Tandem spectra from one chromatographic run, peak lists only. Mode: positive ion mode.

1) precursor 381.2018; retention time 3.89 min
mz, I(rel)
381.2021, 100
97.0289, 12
107.0859, 11
125.0600, 10
81.0705, 9
149.0961, 9
163.1117, 8
109.0652, 8
167.0702, 8
121.1014, 8
83.0497, 7
135.0805, 6
277.1184, 6
123.0807, 6
93.0704, 5
95.0496, 5
105.0703, 5
109.1016, 5

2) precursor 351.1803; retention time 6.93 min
mz, I(rel)
351.1781, 100
333.1686, 75
109.0651, 56
161.0960, 54
315.1586, 47
127.0754, 45
135.0805, 45
163.0752, 45
316.1622, 44
149.0961, 44
95.0496, 43
203.1065, 42
119.0857, 41
121.0650, 40
97.0652, 40
83.0497, 39
107.0858, 39
133.1012, 38

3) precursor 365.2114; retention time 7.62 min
mz, I(rel)
95.0496, 100
365.2069, 83
213.1275, 75
83.0497, 72
239.0911, 71
157.1012, 64
199.1118, 56
109.0652, 54
153.0910, 53
135.0806, 52
211.1120, 52
200.1196, 47
107.0859, 46
149.0962, 45
123.0807, 41
163.1118, 41
161.0961, 40
205.1223, 40

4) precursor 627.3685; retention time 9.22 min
mz, I(rel)
149.0961, 100
95.0496, 87
133.1013, 79
119.0857, 73
135.0805, 64
83.0497, 61
137.0961, 61
161.0960, 60
171.1168, 60
157.1012, 57
145.1012, 56
107.0859, 55
105.0702, 53
121.1014, 49
143.0856, 48
173.0962, 48
159.0805, 48
187.1118, 48

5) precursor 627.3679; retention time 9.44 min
mz, I(rel)
149.0961, 100
95.0495, 94
133.1012, 93
119.0857, 75
137.0961, 73
171.1166, 71
83.0497, 63
135.0805, 62
627.3693, 60
161.0960, 60
175.0753, 58
157.1011, 58
145.1011, 58
107.0858, 56
159.0804, 56
121.1013, 54
105.0702, 54
173.0960, 52

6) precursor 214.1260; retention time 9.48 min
mz, I(rel)
102.0013, 100
214.1260, 53

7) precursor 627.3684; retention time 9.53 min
mz, I(rel)
137.0961, 100
175.0753, 98
149.0961, 92
95.0496, 87
133.1012, 77
231.1377, 68
119.0857, 67
83.0497, 63
135.0805, 57
171.1167, 55
157.1012, 53
107.0859, 52
161.0961, 52
159.0805, 52
121.1013, 50
145.1012, 50
189.1274, 48
627.3732, 48

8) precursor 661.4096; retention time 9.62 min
mz, I(rel)
149.0961, 100
137.0961, 80
133.1012, 75
119.0857, 74
95.0496, 72
135.0805, 71
107.0858, 65
145.1012, 64
83.0497, 63
189.1273, 59
157.1012, 58
121.1014, 56
161.0961, 55
171.1168, 55
105.0702, 51
173.0962, 51
131.0856, 50
173.1324, 49

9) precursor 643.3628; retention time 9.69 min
mz, I(rel)
95.0496, 100
149.0961, 99
175.0754, 86
137.0961, 82
135.0805, 76
243.1379, 74
201.1274, 70
83.0497, 68
119.0857, 63
133.1012, 63
187.1118, 57
107.0859, 55
161.0961, 55
105.0702, 54
121.1014, 54
145.1012, 51
189.1274, 51
173.0962, 50

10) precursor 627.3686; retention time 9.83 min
mz, I(rel)
227.1067, 100
95.0496, 79
149.0961, 66
325.1768, 62
133.1012, 61
119.0858, 57
137.0961, 54
175.0753, 50
171.1167, 50
173.0961, 45
157.1012, 45
161.0961, 44
135.0805, 44
83.0497, 42
189.1274, 42
153.0910, 41
145.1012, 40
199.1117, 40

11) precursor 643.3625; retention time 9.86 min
mz, I(rel)
149.0961, 100
95.0496, 92
137.0961, 90
119.0857, 75
83.0497, 73
133.1012, 72
135.0804, 65
161.0961, 58
175.0754, 58
171.1168, 58
107.0859, 54
157.1012, 53
105.0702, 53
145.1012, 52
173.0961, 51
153.0910, 49
187.1117, 49
147.0804, 48

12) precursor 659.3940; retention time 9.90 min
mz, I(rel)
95.0496, 100
175.0753, 95
231.1378, 89
137.0961, 89
149.0961, 87
325.1798, 65
135.0805, 61
189.1273, 57
119.0857, 57
161.0960, 56
133.1012, 56
83.0497, 55
187.1117, 54
159.0804, 53
153.0910, 52
107.0859, 49
171.1167, 47
147.0804, 47

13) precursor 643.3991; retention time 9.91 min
mz, I(rel)
137.0961, 100
149.0961, 96
119.0858, 73
83.0497, 67
133.1013, 65
153.0910, 64
95.0496, 63
135.0805, 57
145.1012, 56
171.1167, 56
161.0961, 54
107.0859, 54
105.0702, 53
189.1274, 52
187.1117, 51
157.1012, 50
143.0855, 47
173.0962, 47

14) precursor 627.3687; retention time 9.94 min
mz, I(rel)
149.0961, 100
95.0496, 95
133.1012, 93
137.0961, 91
119.0857, 81
175.0753, 73
171.1167, 68
83.0497, 63
135.0805, 62
157.1012, 59
161.0960, 59
145.1011, 57
107.0858, 57
187.1117, 54
159.0805, 53
189.1273, 52
105.0702, 51
121.1014, 50

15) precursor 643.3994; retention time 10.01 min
mz, I(rel)
149.0961, 100
95.0496, 83
137.0961, 83
119.0857, 75
83.0497, 71
133.1012, 69
75.0447, 66
171.1167, 62
135.0805, 60
157.1011, 58
161.0960, 57
145.1012, 56
107.0858, 53
105.0702, 52
153.0910, 52
173.0960, 52
187.1117, 50
159.0804, 50

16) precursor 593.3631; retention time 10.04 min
mz, I(rel)
133.1012, 100
95.0496, 96
149.0961, 82
593.3652, 80
119.0857, 65
121.1013, 64
225.1273, 53
107.0858, 50
145.1012, 48
83.0497, 48
93.0703, 46
183.1167, 46
157.1012, 46
171.1167, 45
105.0702, 44
575.3531, 44
137.0961, 44
153.0909, 43

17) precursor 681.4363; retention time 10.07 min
mz, I(rel)
133.1012, 100
153.0909, 88
149.0960, 87
109.0650, 76
119.0857, 69
107.0858, 69
151.1116, 63
161.1323, 62
125.0962, 59
189.1273, 59
187.1116, 56
121.1013, 54
203.1429, 53
111.0807, 51
145.1011, 51
161.0959, 51
137.0960, 50
159.1167, 48

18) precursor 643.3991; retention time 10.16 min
mz, I(rel)
149.0961, 100
95.0496, 89
119.0857, 83
137.0961, 83
133.1012, 68
171.1167, 65
107.0858, 63
83.0497, 63
105.0702, 61
157.1012, 60
135.0804, 59
145.1012, 57
75.0447, 56
121.1013, 53
161.0960, 53
187.1117, 52
173.0961, 52
211.1118, 48

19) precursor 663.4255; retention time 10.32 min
mz, I(rel)
149.0961, 100
133.1012, 90
75.0447, 88
119.0857, 83
151.1117, 74
107.0858, 65
171.1167, 62
121.1013, 60
189.1273, 60
109.0651, 57
187.1117, 57
157.1011, 56
153.0909, 55
161.0961, 54
95.0496, 53
137.0961, 53
145.1012, 52
135.0804, 52

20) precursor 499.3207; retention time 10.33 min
mz, I(rel)
157.1011, 100
119.0857, 92
197.1324, 90
151.1117, 88
171.1167, 86
195.1168, 86
111.0807, 82
133.1012, 82
209.1325, 81
153.0909, 81
347.2369, 80
107.0858, 80
145.1012, 79
149.0961, 77
189.1273, 73
499.3231, 73
121.0650, 72
183.1167, 69

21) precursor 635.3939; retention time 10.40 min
mz, I(rel)
149.0961, 100
153.0910, 75
119.0858, 69
121.0650, 64
133.1013, 63
107.0859, 58
157.1012, 52
145.1012, 48
121.1014, 46
171.1168, 46
187.1117, 45
189.1273, 44
205.1223, 43
83.0497, 43
161.0961, 42
147.0804, 42
151.1118, 41
135.0805, 41

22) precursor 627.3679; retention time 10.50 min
mz, I(rel)
95.0496, 100
133.1012, 78
137.0961, 76
119.0857, 71
149.0961, 61
135.0805, 55
83.0497, 53
171.1167, 52
297.1852, 52
159.0804, 51
175.0753, 47
107.0859, 47
325.1799, 47
157.1012, 46
145.1012, 46
161.0961, 45
105.0702, 44
187.1117, 42

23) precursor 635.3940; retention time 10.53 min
mz, I(rel)
149.0961, 100
153.0910, 90
121.0649, 78
119.0857, 64
133.1012, 63
107.0859, 52
145.1012, 50
121.1013, 49
171.1167, 48
187.1117, 48
151.1117, 46
161.0960, 46
109.0651, 46
157.1012, 46
111.0807, 45
93.0704, 45
159.1168, 45
135.0805, 43

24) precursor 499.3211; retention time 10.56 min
mz, I(rel)
157.1012, 100
197.1324, 95
151.1117, 88
119.0858, 86
209.1324, 86
133.1013, 83
347.2367, 83
111.0807, 83
195.1169, 83
107.0859, 83
171.1167, 82
145.1012, 81
153.0910, 77
499.3228, 69
149.0961, 68
189.1274, 66
147.1168, 66
183.1169, 64

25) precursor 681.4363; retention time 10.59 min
mz, I(rel)
153.0909, 100
133.1011, 95
75.0446, 83
119.0857, 80
149.0960, 75
151.1116, 71
111.0807, 69
157.1011, 69
171.1166, 67
205.1221, 62
107.0858, 59
145.1011, 53
121.0649, 53
131.0855, 52
159.1167, 52
189.1272, 51
197.1323, 49
187.1116, 48

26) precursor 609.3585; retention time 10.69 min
mz, I(rel)
95.0496, 100
135.0805, 80
133.1012, 80
83.0497, 67
609.3581, 66
149.0961, 65
308.2131, 63
119.0857, 62
223.1120, 53
187.1118, 53
171.1167, 52
137.0961, 51
107.0858, 50
153.0910, 49
157.1012, 48
211.1118, 46
145.1012, 46
161.0961, 45

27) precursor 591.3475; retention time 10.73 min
mz, I(rel)
187.1116, 100
201.1273, 83
83.0497, 82
95.0496, 78
149.0961, 66
119.0857, 61
125.0962, 56
173.0961, 54
159.0804, 52
175.0753, 52
199.1116, 51
159.1168, 51
173.1323, 49
131.0856, 48
157.1011, 47
145.1011, 47
171.1167, 46
135.0804, 46

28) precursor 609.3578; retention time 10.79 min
mz, I(rel)
135.0805, 100
83.0497, 86
95.0496, 79
187.1117, 68
119.0858, 66
211.1117, 63
149.0961, 63
153.0910, 61
133.1012, 60
175.0753, 59
609.3556, 57
107.0859, 54
201.1274, 54
137.0961, 52
161.0960, 51
145.1011, 50
171.1167, 50
121.0650, 49

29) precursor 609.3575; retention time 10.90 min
mz, I(rel)
83.0498, 100
135.0806, 98
119.0858, 82
211.1120, 79
609.3634, 77
133.1013, 76
149.0962, 74
107.0859, 70
187.1118, 70
171.1169, 67
95.0496, 62
201.1275, 56
173.0961, 55
207.1171, 55
197.1325, 55
153.0911, 54
223.1121, 54
161.0962, 53

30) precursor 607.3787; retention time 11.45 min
mz, I(rel)
607.3791, 100
135.0805, 29
575.3511, 26
343.1901, 25
119.0857, 24
197.1325, 22
133.1013, 21
175.0755, 20
209.1325, 18
107.0859, 18
83.0498, 16
171.1170, 16
149.0962, 16
178.0987, 15
275.1805, 15
147.0806, 15
163.0753, 14
207.1169, 13

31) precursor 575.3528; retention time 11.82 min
mz, I(rel)
575.3517, 100
123.0808, 37
133.1015, 36
119.0858, 31
149.0600, 28
207.1170, 27
171.1170, 25
223.1123, 24
83.0498, 23
557.3387, 23
197.1326, 22
149.0964, 22
147.0804, 19
145.1015, 19
183.1173, 19
519.2888, 19
157.1016, 18
121.1017, 17

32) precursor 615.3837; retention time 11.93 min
mz, I(rel)
133.1013, 100
211.1481, 83
196.1247, 82
119.0858, 69
615.3839, 68
145.1012, 55
583.3571, 55
105.0703, 54
157.1011, 53
169.1011, 51
181.1010, 49
107.0859, 48
373.2174, 45
143.0856, 41
173.1323, 37
207.1171, 37
161.0961, 36
131.0857, 35

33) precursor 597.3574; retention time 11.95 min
mz, I(rel)
133.1013, 100
119.0858, 89
121.1014, 77
135.0806, 69
149.0962, 65
247.1482, 63
531.3264, 63
105.0702, 58
171.1170, 56
157.1012, 56
189.1276, 53
143.0856, 51
107.0860, 48
83.0498, 48
343.2048, 47
147.1167, 46
175.0752, 45
145.1012, 44

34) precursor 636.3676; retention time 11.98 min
mz, I(rel)
161.0599, 100
133.1013, 84
119.0858, 76
157.1012, 69
121.1015, 64
207.1169, 62
105.0702, 62
135.0805, 57
83.0497, 56
149.0964, 52
171.1164, 51
123.0805, 51
247.1486, 51
75.0447, 48
221.1320, 48
147.1170, 48
189.1275, 47
145.1011, 46

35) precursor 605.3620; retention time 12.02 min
mz, I(rel)
605.3620, 100
119.0858, 79
147.0806, 77
133.1016, 72
83.0498, 61
149.0965, 54
175.0752, 52
573.3407, 50
171.1171, 49
187.1117, 45
105.0701, 45
173.1331, 43
189.1277, 41
201.1280, 38
131.0861, 37
135.0804, 37
157.1014, 37
109.1015, 34

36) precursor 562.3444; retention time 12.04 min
mz, I(rel)
199.1120, 100
119.0859, 97
189.1276, 85
195.1170, 85
547.3179, 78
171.1169, 75
562.3444, 72
223.1117, 70
147.1170, 69
143.0857, 67
187.1122, 64
265.1587, 52
173.0962, 52
135.0807, 48
263.1432, 47
211.1115, 47
157.1013, 47
185.1327, 45

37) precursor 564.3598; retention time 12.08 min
mz, I(rel)
175.0754, 100
119.0858, 97
189.1277, 71
223.1117, 69
171.1168, 69
549.3359, 65
83.0497, 63
531.3260, 60
147.1169, 57
564.3564, 55
199.1121, 52
195.1170, 51
157.1013, 50
143.0857, 47
147.0806, 47
465.2791, 43
247.1478, 42
173.0963, 41

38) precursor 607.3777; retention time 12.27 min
mz, I(rel)
607.3787, 100
575.3492, 39
133.1013, 39
548.3250, 38
211.1120, 35
119.0858, 33
83.0499, 28
223.1119, 27
197.1327, 26
147.0806, 25
173.1325, 22
149.0599, 22
149.0959, 20
171.1168, 20
157.1012, 20
207.1172, 19
121.1014, 19
135.0806, 19

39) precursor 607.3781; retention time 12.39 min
mz, I(rel)
607.3797, 100
119.0858, 55
133.1014, 49
233.1536, 47
173.1326, 43
575.3483, 42
149.0959, 39
171.1167, 38
149.0601, 35
177.0912, 34
135.0806, 33
83.0497, 32
147.0807, 32
175.0753, 29
145.1010, 28
201.1275, 27
107.0857, 27
109.0655, 26

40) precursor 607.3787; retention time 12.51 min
mz, I(rel)
607.3795, 100
175.0755, 46
133.1014, 44
575.3524, 43
119.0860, 43
83.0498, 40
171.1172, 35
149.0961, 35
209.1333, 29
187.1118, 28
131.0858, 27
589.3692, 26
199.1116, 26
247.1695, 26
157.1012, 26
173.1324, 26
135.0804, 26
147.0806, 25

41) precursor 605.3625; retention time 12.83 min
mz, I(rel)
75.0447, 100
175.0754, 95
83.0497, 85
189.0910, 84
189.1272, 80
187.1117, 72
149.0960, 58
171.1167, 58
605.3627, 57
199.1118, 55
201.1274, 54
444.2660, 52
119.0857, 51
135.0805, 48
207.1172, 43
273.1485, 43
159.1169, 42
185.1326, 40

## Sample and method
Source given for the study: Bacillariophyta
Instrument: Q Exactive
Preparation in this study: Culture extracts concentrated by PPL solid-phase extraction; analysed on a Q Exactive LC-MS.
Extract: PPL solid-phase extraction
Project: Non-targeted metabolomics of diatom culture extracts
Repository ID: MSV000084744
